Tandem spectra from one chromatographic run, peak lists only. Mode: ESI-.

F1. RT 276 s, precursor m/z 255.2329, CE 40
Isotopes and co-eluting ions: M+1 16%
s (50-100%) at m/z 255.2329.
w (0-15%) at m/z 154.9468.

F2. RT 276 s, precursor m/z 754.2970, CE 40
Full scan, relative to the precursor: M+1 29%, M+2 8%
s (50-100%) at m/z 312.2910.
m (15-50%) at m/z 254.7702, 301.7849, 569.9836, 716.6443.

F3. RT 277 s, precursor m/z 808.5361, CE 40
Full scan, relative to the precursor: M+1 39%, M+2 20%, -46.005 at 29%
s (50-100%) at m/z 288.2925, 740.5446.
m (15-50%) at m/z 61.9035, 78.9580, 241.2178, 264.1607, 287.1721, 301.7813, 381.0450, 386.3434.

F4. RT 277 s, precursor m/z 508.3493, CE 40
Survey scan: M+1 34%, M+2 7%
s (50-100%) at m/z 61.9871.
w (0-15%) at m/z 72.9184, 102.0846, 301.7851, 307.1040.

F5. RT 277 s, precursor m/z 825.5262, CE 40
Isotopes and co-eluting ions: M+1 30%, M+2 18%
s (50-100%) at m/z 61.9872, 241.2177, 288.2940, 301.7972, 740.5493.
m (15-50%) at m/z 349.1561, 458.5537, 566.3768, 825.5238.

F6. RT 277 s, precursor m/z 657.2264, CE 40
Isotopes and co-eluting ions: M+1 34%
s (50-100%) at m/z 61.9871, 157.4497, 318.2845.

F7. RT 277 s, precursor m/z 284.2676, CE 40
s (50-100%) at m/z 284.2678.
w (0-15%) at m/z 51.0534, 54.7121, 61.2212, 86.3205, 127.2913, 219.7868.

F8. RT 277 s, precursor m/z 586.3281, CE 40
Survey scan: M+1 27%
s (50-100%) at m/z 61.9871.
m (15-50%) at m/z 301.7906, 342.0479.
w (0-15%) at m/z 66.8805, 135.1184, 144.8253.

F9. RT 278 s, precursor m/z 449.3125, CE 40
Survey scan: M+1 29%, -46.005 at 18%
s (50-100%) at m/z 301.8055.
m (15-50%) at m/z 106.9775, 142.0056, 274.7967, 287.7948, 295.3238, 413.3037.

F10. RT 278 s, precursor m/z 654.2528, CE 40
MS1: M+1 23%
s (50-100%) at m/z 59.0126, 301.8113.
m (15-50%) at m/z 72.0428, 84.9592, 122.9667, 160.1021, 177.7821, 191.1999, 301.7689, 467.4033.

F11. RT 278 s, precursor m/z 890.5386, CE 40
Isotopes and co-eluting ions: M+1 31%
s (50-100%) at m/z 288.2935, 301.8005, 740.5455.
m (15-50%) at m/z 61.9874.

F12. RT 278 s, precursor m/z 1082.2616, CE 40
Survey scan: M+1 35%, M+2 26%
s (50-100%) at m/z 457.4843, 534.6326, 681.4974, 750.3611.

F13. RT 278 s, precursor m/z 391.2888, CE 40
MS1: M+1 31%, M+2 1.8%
s (50-100%) at m/z 59.0125.

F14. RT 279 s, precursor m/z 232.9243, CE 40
s (50-100%) at m/z 214.9137, 232.9244.
w (0-15%) at m/z 63.0236, 74.9793.

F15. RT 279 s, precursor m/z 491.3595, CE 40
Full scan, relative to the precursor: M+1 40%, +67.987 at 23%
s (50-100%) at m/z 110.9472, 301.8005.
m (15-50%) at m/z 53.9122, 60.9456, 389.8627.

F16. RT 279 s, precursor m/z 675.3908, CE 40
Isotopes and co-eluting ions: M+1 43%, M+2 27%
s (50-100%) at m/z 61.9871.
w (0-15%) at m/z 101.9852, 301.8072, 380.9544, 554.6417.

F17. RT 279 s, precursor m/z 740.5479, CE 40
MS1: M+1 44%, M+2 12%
s (50-100%) at m/z 288.2925, 740.5473.
m (15-50%) at m/z 241.2171.
w (0-15%) at m/z 78.9578, 152.9948, 171.0061, 301.7924.

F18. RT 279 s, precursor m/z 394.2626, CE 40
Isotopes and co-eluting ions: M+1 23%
s (50-100%) at m/z 61.9871.
m (15-50%) at m/z 301.8047.
w (0-15%) at m/z 148.0688, 308.0708, 372.4103.

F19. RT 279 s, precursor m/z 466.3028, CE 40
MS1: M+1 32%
s (50-100%) at m/z 61.9873.
m (15-50%) at m/z 59.0850, 124.0023, 267.7324, 301.7749, 400.7816.

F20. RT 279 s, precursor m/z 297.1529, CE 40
s (50-100%) at m/z 297.1528.
m (15-50%) at m/z 183.0112.
w (0-15%) at m/z 129.8893, 213.9555.

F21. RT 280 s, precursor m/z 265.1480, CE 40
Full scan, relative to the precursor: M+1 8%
s (50-100%) at m/z 96.9590, 265.1480.
w (0-15%) at m/z 205.0771, 211.8121.

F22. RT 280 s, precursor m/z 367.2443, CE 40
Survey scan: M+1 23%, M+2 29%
s (50-100%) at m/z 59.0127, 121.9908, 192.9715, 301.7865.

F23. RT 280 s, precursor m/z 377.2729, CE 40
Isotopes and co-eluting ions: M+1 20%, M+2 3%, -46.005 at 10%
s (50-100%) at m/z 301.7711, 301.8130.
m (15-50%) at m/z 86.0241, 154.1501, 278.0079.

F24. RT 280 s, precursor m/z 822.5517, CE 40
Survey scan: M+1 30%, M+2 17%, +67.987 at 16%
s (50-100%) at m/z 288.2934, 740.5485.
m (15-50%) at m/z 61.9872, 76.0076, 78.9580, 229.0613, 241.2173, 245.2576, 301.7907, 377.2021, 498.5025, 526.0095, 712.0178.

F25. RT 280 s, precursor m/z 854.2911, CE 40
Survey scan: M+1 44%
s (50-100%) at m/z 118.9916, 301.7903.
m (15-50%) at m/z 61.9872, 168.9889, 228.2675.

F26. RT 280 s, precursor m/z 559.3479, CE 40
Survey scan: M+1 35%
s (50-100%) at m/z 65.4819, 90.3285, 164.2405, 236.6920, 301.7685, 301.8043, 528.3947.

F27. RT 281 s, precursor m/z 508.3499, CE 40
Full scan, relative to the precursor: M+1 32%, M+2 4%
s (50-100%) at m/z 61.9870.
m (15-50%) at m/z 301.7972.
w (0-15%) at m/z 68.9596, 274.2049, 330.2416, 355.4209, 391.4292.

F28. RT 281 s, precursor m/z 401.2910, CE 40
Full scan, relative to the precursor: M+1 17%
s (50-100%) at m/z 87.9806, 213.1214, 301.7817, 322.8416.

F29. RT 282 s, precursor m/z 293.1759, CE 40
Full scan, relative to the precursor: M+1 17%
s (50-100%) at m/z 193.1594, 220.1465, 221.1541, 236.1052, 293.1776.
m (15-50%) at m/z 96.9589, 136.0883, 192.1153, 249.1864, 274.8817.
w (0-15%) at m/z 142.9492, 147.8738, 177.0916, 205.1207.

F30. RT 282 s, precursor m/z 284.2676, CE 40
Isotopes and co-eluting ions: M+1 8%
s (50-100%) at m/z 284.2677.
w (0-15%) at m/z 59.6748, 115.2199, 131.5252, 132.3780, 172.3993.

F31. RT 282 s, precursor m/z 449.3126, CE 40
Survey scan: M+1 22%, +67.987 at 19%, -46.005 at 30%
s (50-100%) at m/z 77.6417, 112.2051, 166.3723, 188.7602, 301.8013.
m (15-50%) at m/z 94.7826.

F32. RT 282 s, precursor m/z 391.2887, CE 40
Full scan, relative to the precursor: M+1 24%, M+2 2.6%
s (50-100%) at m/z 59.0125.
w (0-15%) at m/z 301.7923.

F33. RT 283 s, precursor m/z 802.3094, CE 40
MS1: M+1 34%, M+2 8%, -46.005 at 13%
s (50-100%) at m/z 367.3582, 692.3387.
m (15-50%) at m/z 301.7794.
w (0-15%) at m/z 292.0867, 373.6522.

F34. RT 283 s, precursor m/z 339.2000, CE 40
s (50-100%) at m/z 339.2004.
m (15-50%) at m/z 183.0114.
w (0-15%) at m/z 54.0731, 71.9455, 82.0587.

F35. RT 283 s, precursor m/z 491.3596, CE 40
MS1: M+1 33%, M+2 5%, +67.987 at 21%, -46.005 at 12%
s (50-100%) at m/z 177.2166, 301.7849, 338.2288.
m (15-50%) at m/z 191.9350, 293.7774.

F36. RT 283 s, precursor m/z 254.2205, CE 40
s (50-100%) at m/z 254.2203.
w (0-15%) at m/z 51.0117, 120.9891, 135.1321.

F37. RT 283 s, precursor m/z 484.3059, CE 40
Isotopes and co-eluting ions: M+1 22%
s (50-100%) at m/z 312.2920.
m (15-50%) at m/z 78.9863, 170.9087, 239.1875, 301.7841.

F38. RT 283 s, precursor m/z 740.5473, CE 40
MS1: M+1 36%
s (50-100%) at m/z 288.2933, 301.7808.
m (15-50%) at m/z 138.0157, 241.2170, 301.8165, 371.2812, 459.1586, 486.1584, 499.7593, 509.2238, 614.2146, 740.5425.

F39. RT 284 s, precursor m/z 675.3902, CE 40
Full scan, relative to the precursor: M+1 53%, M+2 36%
s (50-100%) at m/z 61.9870.
m (15-50%) at m/z 301.7967.
w (0-15%) at m/z 52.9894, 92.1294.

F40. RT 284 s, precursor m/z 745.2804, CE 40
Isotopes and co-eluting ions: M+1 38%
s (50-100%) at m/z 61.9871.
w (0-15%) at m/z 98.9057, 301.7838, 658.6433.

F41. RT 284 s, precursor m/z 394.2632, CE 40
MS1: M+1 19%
s (50-100%) at m/z 61.9873.
m (15-50%) at m/z 67.3527, 76.6698, 81.4736, 84.3376, 107.3421, 124.6558.

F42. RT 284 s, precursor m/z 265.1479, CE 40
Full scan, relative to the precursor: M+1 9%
s (50-100%) at m/z 96.9588, 265.1477.
w (0-15%) at m/z 57.7527, 224.1652, 244.6611, 258.6105.

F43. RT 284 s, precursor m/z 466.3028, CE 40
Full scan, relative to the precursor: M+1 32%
s (50-100%) at m/z 61.9872, 301.7843.
m (15-50%) at m/z 95.8587, 158.1952, 178.8184, 366.9438.

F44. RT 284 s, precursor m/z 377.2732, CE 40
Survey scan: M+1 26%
s (50-100%) at m/z 128.0533, 278.0975, 301.7699, 301.8024.

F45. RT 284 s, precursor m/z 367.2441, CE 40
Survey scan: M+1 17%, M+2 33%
s (50-100%) at m/z 59.0128, 156.8387, 202.9857, 301.7844.

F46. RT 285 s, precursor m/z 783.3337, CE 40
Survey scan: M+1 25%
s (50-100%) at m/z 61.9871.
m (15-50%) at m/z 301.8062.
w (0-15%) at m/z 93.8777, 156.0738, 476.9594.

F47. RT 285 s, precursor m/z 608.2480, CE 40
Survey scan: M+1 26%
s (50-100%) at m/z 283.2641.
m (15-50%) at m/z 608.2471.
w (0-15%) at m/z 84.0203, 98.1010, 228.8779, 301.7752, 301.8076, 336.3258, 409.2650, 490.6575.

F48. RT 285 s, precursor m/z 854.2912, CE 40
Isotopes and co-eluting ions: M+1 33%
s (50-100%) at m/z 193.7840, 218.9853, 301.7995, 312.2919.
m (15-50%) at m/z 135.9874, 289.2961.

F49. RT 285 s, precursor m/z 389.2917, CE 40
s (50-100%) at m/z 59.0125.
m (15-50%) at m/z 84.8836, 170.1996, 263.8958, 268.1010, 294.7922, 301.8023.

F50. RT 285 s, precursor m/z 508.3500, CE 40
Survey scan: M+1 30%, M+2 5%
s (50-100%) at m/z 61.9870.
m (15-50%) at m/z 69.9146, 247.7767, 301.7863, 416.3239, 433.6538, 506.2568.
w (0-15%) at m/z 349.8345.

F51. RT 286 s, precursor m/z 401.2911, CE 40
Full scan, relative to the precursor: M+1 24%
s (50-100%) at m/z 60.8022, 63.2797, 65.4262, 68.5404, 77.7389, 221.5628, 270.3258, 301.8060.
m (15-50%) at m/z 58.7028.

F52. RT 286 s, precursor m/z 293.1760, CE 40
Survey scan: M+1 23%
s (50-100%) at m/z 193.1590, 221.1545, 236.1053, 293.1779.
m (15-50%) at m/z 96.9589, 136.0887, 192.1138, 220.1459, 249.1868.
w (0-15%) at m/z 55.9453, 205.1239, 274.8803.

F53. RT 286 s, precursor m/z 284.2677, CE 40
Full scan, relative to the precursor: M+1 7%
s (50-100%) at m/z 284.2677.
w (0-15%) at m/z 154.1077, 202.1350, 225.0653.

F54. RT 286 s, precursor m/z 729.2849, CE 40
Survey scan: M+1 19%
s (50-100%) at m/z 61.9870.
m (15-50%) at m/z 301.7793.
w (0-15%) at m/z 84.0297, 116.8511, 146.8393, 301.8151.

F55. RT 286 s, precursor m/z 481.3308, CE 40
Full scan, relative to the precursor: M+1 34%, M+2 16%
s (50-100%) at m/z 52.4923, 119.5462, 152.7247, 154.2133, 176.9209, 301.8037, 359.1182.

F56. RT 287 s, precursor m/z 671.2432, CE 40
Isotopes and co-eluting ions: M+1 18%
s (50-100%) at m/z 61.9874, 166.9117, 283.2642, 301.7950, 608.2425.
m (15-50%) at m/z 334.3611, 384.2885, 645.5952.

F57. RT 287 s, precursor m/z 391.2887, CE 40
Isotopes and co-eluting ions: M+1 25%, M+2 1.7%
s (50-100%) at m/z 59.0125.

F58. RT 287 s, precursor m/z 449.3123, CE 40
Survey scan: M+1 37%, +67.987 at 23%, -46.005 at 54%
s (50-100%) at m/z 116.8948, 181.8794, 301.7943.
m (15-50%) at m/z 129.8716.

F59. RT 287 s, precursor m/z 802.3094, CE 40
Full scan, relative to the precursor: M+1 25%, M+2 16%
s (50-100%) at m/z 61.9872, 301.8004, 311.9733.
m (15-50%) at m/z 367.3568, 385.7722, 692.3331.

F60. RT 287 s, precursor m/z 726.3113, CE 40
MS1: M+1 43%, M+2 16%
s (50-100%) at m/z 59.0126.
m (15-50%) at m/z 63.0377, 301.7851, 337.1413, 449.8864.

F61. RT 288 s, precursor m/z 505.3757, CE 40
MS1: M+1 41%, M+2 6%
s (50-100%) at m/z 59.0126.
w (0-15%) at m/z 86.0767, 92.8784, 197.8125, 267.3340, 301.7979, 387.7897.

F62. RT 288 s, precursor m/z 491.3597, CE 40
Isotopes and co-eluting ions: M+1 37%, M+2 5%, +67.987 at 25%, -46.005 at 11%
s (50-100%) at m/z 301.7954.
m (15-50%) at m/z 77.9412, 162.9338, 201.8136, 359.8715, 361.0448, 381.9980.

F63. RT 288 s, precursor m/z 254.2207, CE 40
s (50-100%) at m/z 254.2204.
w (0-15%) at m/z 102.0358, 105.9330, 251.0358.

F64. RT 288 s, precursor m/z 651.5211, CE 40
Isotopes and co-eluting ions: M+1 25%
s (50-100%) at m/z 59.0128.
m (15-50%) at m/z 50.1515, 71.6547, 108.5991, 115.6327, 121.9345, 173.5164, 306.4935.

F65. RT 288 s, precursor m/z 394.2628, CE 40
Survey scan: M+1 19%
s (50-100%) at m/z 61.9871.
m (15-50%) at m/z 63.0456, 70.8783, 168.9418, 179.0284, 228.0388, 279.8825, 301.8013, 348.7967.

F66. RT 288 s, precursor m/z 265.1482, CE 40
s (50-100%) at m/z 96.9589, 265.1478.
w (0-15%) at m/z 50.9441, 105.0353.

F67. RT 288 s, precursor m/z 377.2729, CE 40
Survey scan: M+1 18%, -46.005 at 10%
s (50-100%) at m/z 57.7541, 62.8920, 75.4382, 95.1583, 99.1741, 111.4163, 137.1997, 216.8144, 301.7871.

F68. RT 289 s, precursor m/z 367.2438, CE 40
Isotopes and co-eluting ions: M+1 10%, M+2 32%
s (50-100%) at m/z 112.0594, 145.8444, 217.0016, 301.7894.

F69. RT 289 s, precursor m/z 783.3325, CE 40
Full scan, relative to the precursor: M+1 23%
s (50-100%) at m/z 61.9871.
m (15-50%) at m/z 301.8122.
w (0-15%) at m/z 131.0282, 144.1301, 191.9835, 281.9648, 301.7728.

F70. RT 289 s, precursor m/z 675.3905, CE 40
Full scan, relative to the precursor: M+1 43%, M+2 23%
s (50-100%) at m/z 61.9871.
w (0-15%) at m/z 73.9068, 80.9066, 150.9509, 248.2685, 301.7884, 344.1130.

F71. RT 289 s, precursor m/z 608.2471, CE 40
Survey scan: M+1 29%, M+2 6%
s (50-100%) at m/z 283.2642.
m (15-50%) at m/z 608.2466.

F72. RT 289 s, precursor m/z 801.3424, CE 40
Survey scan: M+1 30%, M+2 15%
s (50-100%) at m/z 61.9871.
m (15-50%) at m/z 301.7990.
w (0-15%) at m/z 78.1138, 100.0312, 120.8874, 127.8301, 219.0124, 267.0381.

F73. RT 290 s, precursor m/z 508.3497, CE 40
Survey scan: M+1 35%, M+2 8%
s (50-100%) at m/z 61.9870.
m (15-50%) at m/z 301.7982.
w (0-15%) at m/z 53.9164, 53.9410, 118.9397, 185.0096, 211.8194, 235.2460.

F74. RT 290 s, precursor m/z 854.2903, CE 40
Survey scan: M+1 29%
s (50-100%) at m/z 61.9872, 159.9254, 301.7930, 312.2905, 614.0412.

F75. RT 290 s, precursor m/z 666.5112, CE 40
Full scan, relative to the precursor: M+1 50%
s (50-100%) at m/z 78.9580, 152.9955, 241.2177.
m (15-50%) at m/z 67.0211, 288.2955, 301.7808, 377.2089, 471.4405, 666.5123.

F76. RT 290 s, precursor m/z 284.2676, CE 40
s (50-100%) at m/z 284.2677.
w (0-15%) at m/z 59.7620, 69.7607, 158.6942, 214.4966, 264.7942.

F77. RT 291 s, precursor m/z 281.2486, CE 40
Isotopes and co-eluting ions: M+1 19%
s (50-100%) at m/z 281.2487.
w (0-15%) at m/z 156.8323.

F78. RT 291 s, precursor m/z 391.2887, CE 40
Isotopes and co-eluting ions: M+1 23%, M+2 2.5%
s (50-100%) at m/z 59.0125.

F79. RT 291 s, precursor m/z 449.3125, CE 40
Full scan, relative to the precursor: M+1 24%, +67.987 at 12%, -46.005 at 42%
s (50-100%) at m/z 230.1223, 301.7832, 447.3118.
m (15-50%) at m/z 235.2950.

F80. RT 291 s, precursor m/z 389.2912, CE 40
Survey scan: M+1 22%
s (50-100%) at m/z 59.0128, 301.8005.
m (15-50%) at m/z 74.9837, 284.7397, 365.2490, 381.2211.

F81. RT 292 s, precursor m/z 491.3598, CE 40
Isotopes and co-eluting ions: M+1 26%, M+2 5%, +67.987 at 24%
s (50-100%) at m/z 59.4067, 70.2330, 140.7638, 301.7884, 353.5896, 482.3375.

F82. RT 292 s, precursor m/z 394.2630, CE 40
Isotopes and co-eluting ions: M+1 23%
s (50-100%) at m/z 61.9870.
m (15-50%) at m/z 301.7842, 301.8194, 359.0895.
w (0-15%) at m/z 103.8851, 160.1342.

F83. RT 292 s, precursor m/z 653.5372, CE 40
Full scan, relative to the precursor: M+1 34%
s (50-100%) at m/z 59.0125.
m (15-50%) at m/z 113.1209, 113.9847, 194.9348, 301.7804, 462.2266, 507.4875.

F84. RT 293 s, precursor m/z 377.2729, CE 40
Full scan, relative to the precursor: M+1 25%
s (50-100%) at m/z 64.8919, 69.4866, 76.3107, 106.4878, 126.2089, 294.9414.

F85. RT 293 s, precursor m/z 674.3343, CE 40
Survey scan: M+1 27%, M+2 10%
s (50-100%) at m/z 68.9945, 112.9846.
m (15-50%) at m/z 232.0481, 301.7723, 301.8051, 341.3990, 515.9094, 580.2875.

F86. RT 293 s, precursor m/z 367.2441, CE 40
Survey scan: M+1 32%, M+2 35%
s (50-100%) at m/z 174.9919, 204.7888, 301.7731.

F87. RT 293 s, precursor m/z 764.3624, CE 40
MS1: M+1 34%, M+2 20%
s (50-100%) at m/z 210.0079, 301.8044, 345.9811, 363.3626, 407.3532, 425.3685.

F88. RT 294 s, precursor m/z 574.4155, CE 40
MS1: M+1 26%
s (50-100%) at m/z 574.4131.
m (15-50%) at m/z 72.9246, 121.9542, 369.2231, 423.4205.

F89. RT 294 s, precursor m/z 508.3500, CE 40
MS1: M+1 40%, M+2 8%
s (50-100%) at m/z 61.9870.
m (15-50%) at m/z 301.7779.
w (0-15%) at m/z 77.9761, 80.0043, 261.1069, 301.8123, 307.2780.

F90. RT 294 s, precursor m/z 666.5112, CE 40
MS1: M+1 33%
s (50-100%) at m/z 78.9578, 241.2159, 377.2080.
m (15-50%) at m/z 152.9955, 288.2919, 301.7901, 310.0653, 395.2212, 666.5090.

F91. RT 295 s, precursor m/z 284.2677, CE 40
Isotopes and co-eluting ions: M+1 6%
s (50-100%) at m/z 284.2675.
w (0-15%) at m/z 58.0339, 98.9950, 174.0750, 226.8038.

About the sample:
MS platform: Thermo Q Exactive HF hybrid Orbitrap
Run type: blank
Title: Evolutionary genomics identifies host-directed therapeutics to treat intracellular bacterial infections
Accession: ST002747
